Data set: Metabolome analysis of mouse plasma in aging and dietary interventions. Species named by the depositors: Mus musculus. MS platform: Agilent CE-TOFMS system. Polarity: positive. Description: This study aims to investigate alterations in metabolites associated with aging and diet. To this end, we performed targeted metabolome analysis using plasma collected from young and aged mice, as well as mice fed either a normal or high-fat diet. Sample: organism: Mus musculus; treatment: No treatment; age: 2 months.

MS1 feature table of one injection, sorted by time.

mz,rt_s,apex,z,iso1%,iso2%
292.099,2119,4.8e3,-,-,-
385.291,2119,3.6e3,-,-,-
181.037,2119,2.6e3,-,-,-
103.039,2120,6.5e3,-,-,-
115.514,2120,3.0e3,-,-,-
126.076,2121,5.7e3,-,-,-
193.090,2121,4.6e3,-,-,-
336.105,2121,4.3e3,-,-,-
115.601,2121,2.7e3,-,-,-
160.052,2121,2.5e3,-,-,-
77.058,2121,2.5e3,-,-,-
283.090,2121,9.1e3,-,-,-
117.043,2121,6.4e3,-,-,-
344.596,2121,4.8e3,2,52,-
275.098,2121,4.8e3,2,31,-
217.091,2121,3.2e3,-,-,-
93.918,2121,3.1e3,-,-,-
123.067,2121,2.9e3,-,-,-
135.068,2121,2.4e3,-,-,-
369.095,2121,2.4e3,-,-,-
93.349,2122,1.1e4,-,-,-
163.132,2122,5.9e3,-,-,-
352.589,2122,5.2e3,2,30,-
289.094,2122,4.3e3,-,-,-
239.080,2122,3.6e3,-,-,-
185.385,2122,3.1e3,-,-,-
246.572,2122,2.9e3,-,-,-
238.582,2122,2.8e3,-,-,-
128.042,2122,2.8e3,-,-,-
369.102,2122,2.3e3,-,-,-
288.078,2123,5.5e3,-,-,-
371.112,2123,4.4e3,-,-,-
68.019,2123,2.9e3,-,-,-
205.071,2123,2.9e3,-,-,-
112.065,2123,2.6e3,-,-,-
133.051,2123,2.5e3,-,-,-
231.081,2123,2.2e3,-,-,-
97.031,2123,7.4e3,-,-,-
373.122,2123,5.5e3,-,-,-
385.282,2123,4.1e3,-,-,-
93.778,2123,3.8e3,-,-,-
202.568,2123,3.8e3,-,-,-
213.078,2123,3.1e3,-,-,-
290.079,2124,6.6e3,-,-,-
209.559,2124,5.3e3,-,-,-
163.126,2124,5.3e3,-,-,-
328.106,2124,3.8e3,-,-,-
290.585,2124,2.8e3,2,60,-
201.569,2125,6.5e3,-,-,-
184.117,2125,2.5e3,-,-,-
66.724,2125,3.4e3,-,-,-
245.578,2125,2.7e3,-,-,-
398.112,2126,8.0e3,-,-,-
405.100,2126,7.7e3,1,25,-
66.653,2126,3.6e3,-,-,-
213.067,2126,2.2e3,-,-,-
379.619,2127,3.7e3,-,-,-
391.119,2127,2.8e3,-,-,-
66.160,2127,1.0e4,-,-,-
59.050,2128,3.1e3,-,-,-
457.352,2128,3.0e3,-,-,-
388.109,2128,2.4e3,-,-,-
65.897,2129,8.1e3,-,-,-
55.035,2129,6.0e3,-,-,-
425.110,2129,5.5e3,1,20,-
352.084,2129,2.6e3,-,-,-
295.103,2130,1.3e4,-,-,-
218.048,2130,1.1e4,-,-,-
197.079,2130,6.1e3,-,-,-
115.427,2130,3.1e3,-,-,-
426.219,2130,2.9e3,-,-,-
256.113,2131,2.6e3,-,-,-
115.508,2131,2.5e3,-,-,-
67.238,2131,2.4e3,-,-,-
387.610,2131,4.5e3,-,-,-
107.072,2131,4.4e3,-,-,-
289.587,2132,2.7e3,-,-,-
413.323,2133,4.3e3,-,-,-
66.596,2133,4.1e3,-,-,-
298.081,2133,3.4e3,-,-,-
215.072,2133,2.9e3,-,-,-
288.254,2133,8.6e3,1,24,-
183.211,2133,2.3e3,-,-,-
68.016,2134,3.4e3,-,-,-
337.091,2135,8.1e3,-,-,-
67.304,2135,2.4e3,-,-,-
117.047,2135,3.1e3,-,-,-
65.823,2136,1.1e4,-,-,-
289.262,2136,2.3e3,-,-,-
355.281,2137,7.6e3,-,-,-
284.108,2137,4.9e3,-,-,-
310.237,2137,4.7e3,-,-,-
195.073,2137,3.6e3,-,-,-
241.106,2137,2.8e3,-,-,-
115.322,2137,2.3e3,-,-,-
297.245,2138,4.5e3,-,-,-
311.254,2139,7.9e3,-,-,-
443.334,2139,4.7e3,-,-,-
487.358,2139,3.0e3,-,-,-
254.080,2140,2.3e3,-,-,-
65.949,2141,8.9e3,-,-,-
68.019,2141,3.3e3,-,-,-
215.079,2141,2.4e3,-,-,-
97.202,2141,2.3e3,-,-,-
210.071,2141,4.1e3,-,-,-
66.709,2141,4.0e3,-,-,-
253.078,2142,7.8e3,-,-,-
269.058,2142,6.3e3,-,-,-
66.700,2142,3.9e3,-,-,-
66.160,2143,1.3e4,-,-,-
189.058,2143,4.5e3,-,-,-
105.055,2144,7.9e3,-,-,-
169.044,2144,4.6e3,-,-,-
267.228,2144,2.2e3,-,-,-
251.094,2144,2.2e3,-,-,-
87.044,2145,1.2e4,-,-,-
151.057,2145,7.5e3,-,-,-
179.073,2145,2.3e3,-,-,-
55.037,2145,1.0e4,-,-,-
66.912,2147,3.2e3,-,-,-
66.343,2148,6.3e3,-,-,-
66.841,2148,3.5e3,-,-,-
164.057,2148,2.5e3,-,-,-
177.011,2149,1.0e4,-,-,-
161.038,2149,9.9e3,-,-,-
151.094,2149,4.7e3,-,-,-
65.874,2149,1.0e4,-,-,-
249.070,2149,3.9e3,-,-,-
66.409,2150,5.7e3,-,-,-
197.229,2150,2.2e3,-,-,-
97.203,2151,2.3e3,-,-,-
189.052,2151,5.1e3,-,-,-
107.069,2152,4.0e3,-,-,-
66.451,2153,5.4e3,-,-,-
97.173,2153,3.5e3,-,-,-
297.238,2153,2.7e3,-,-,-
65.991,2154,8.7e3,-,-,-
116.986,2154,3.5e3,-,-,-
117.015,2154,2.2e3,-,-,-
65.893,2155,1.0e4,-,-,-
67.247,2155,2.9e3,-,-,-
219.061,2156,2.8e3,-,-,-
163.020,2157,3.6e3,-,-,-
112.031,2157,3.8e3,-,-,-
179.043,2157,3.1e3,-,-,-
64.016,2157,2.3e3,-,-,-
101.009,2157,2.3e3,-,-,-
68.998,2158,5.5e3,-,-,-
487.365,2158,2.9e3,-,-,-
68.017,2159,3.5e3,-,-,-
66.286,2159,6.8e3,-,-,-
487.358,2161,2.9e3,-,-,-
203.072,2161,2.6e3,-,-,-
385.290,2162,2.3e3,-,-,-
66.181,2163,1.2e4,-,-,-
65.916,2163,9.9e3,-,-,-
66.230,2163,7.7e3,-,-,-
68.018,2163,4.0e3,-,-,-
385.298,2163,2.7e3,-,-,-
129.029,2164,1.0e4,-,-,-
67.219,2164,2.8e3,-,-,-
66.399,2165,5.9e3,-,-,-
67.171,2165,3.3e3,-,-,-
163.024,2166,3.1e3,-,-,-
175.131,2166,2.3e3,-,-,-
359.245,2167,1.2e4,-,-,-
134.039,2167,3.2e3,-,-,-
165.063,2168,6.7e3,-,-,-
134.997,2168,5.7e3,-,-,-
153.007,2168,5.1e3,-,-,-
219.054,2168,4.0e3,-,-,-
135.028,2168,3.8e3,-,-,-
179.036,2168,3.5e3,-,-,-
297.238,2168,3.0e3,-,-,-
101.014,2168,2.5e3,-,-,-
84.962,2168,2.3e3,-,-,-
165.008,2168,2.3e3,-,-,-
162.991,2169,3.4e3,-,-,-
68.076,2169,2.4e3,-,-,-
182.038,2169,2.3e3,-,-,-
66.160,2170,1.3e4,-,-,-
161.047,2170,5.6e3,-,-,-
355.287,2170,5.6e3,-,-,-
487.366,2170,3.1e3,-,-,-
83.149,2170,2.4e3,-,-,-
311.254,2171,4.7e3,-,-,-
137.032,2171,2.4e3,-,-,-
385.291,2171,2.4e3,-,-,-
129.029,2171,1.1e4,-,-,-
107.073,2171,3.6e3,-,-,-
66.362,2173,5.9e3,-,-,-
203.078,2173,2.4e3,-,-,-
67.427,2175,2.5e3,-,-,-
101.009,2175,2.4e3,-,-,-
129.033,2176,1.1e4,-,-,-
311.260,2176,4.4e3,-,-,-
66.756,2176,3.9e3,-,-,-
66.568,2177,4.7e3,-,-,-
64.867,2177,2.3e3,-,-,-
135.002,2179,4.7e3,-,-,-
